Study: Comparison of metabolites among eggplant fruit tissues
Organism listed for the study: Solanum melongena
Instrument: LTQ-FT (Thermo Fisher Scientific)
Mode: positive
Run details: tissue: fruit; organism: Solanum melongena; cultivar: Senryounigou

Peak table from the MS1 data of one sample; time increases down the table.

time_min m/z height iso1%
18.12 378.016 1.5e3 -
18.12 266.232 1.5e3 -
18.12 1118.813 1.1e3 -
18.16 1271.333 1.8e3 102
18.16 810.395 1.0e3 141
18.21 709.745 2.4e3 100
18.21 724.174 1.7e3 -
18.25 1213.374 2.9e3 -
18.25 470.237 1.3e3 -
18.25 610.258 1.2e3 -
18.25 304.640 1.0e3 -
18.25 724.246 9.6e2 -
18.29 376.018 1.7e3 -
18.33 372.129 3.0e3 -
18.33 919.038 1.4e3 173
18.33 459.626 1.0e3 -
18.33 380.042 9.4e2 -
18.36 954.288 3.1e3 80
18.36 921.232 2.8e3 -
18.36 920.342 2.3e3 -
18.36 459.592 2.2e3 -
18.36 459.599 1.5e3 -
18.36 459.606 9.2e2 -
18.40 551.352 2.2e3 -
18.40 919.068 1.7e3 95
18.40 460.129 1.5e3 -
18.40 617.236 1.5e3 -
18.44 377.041 1.5e3 -
18.44 459.631 9.8e2 -
18.47 441.111 1.9e3 -
18.47 249.206 1.5e3 -
18.47 378.015 1.3e3 -
18.47 1102.788 1.1e3 -
18.51 822.309 2.4e3 -
18.51 391.287 1.5e3 -
18.55 918.268 1.9e3 -
18.55 198.185 1.1e3 -
18.59 376.019 1.8e3 -
18.59 810.872 1.6e3 -
18.59 1118.629 1.1e3 -
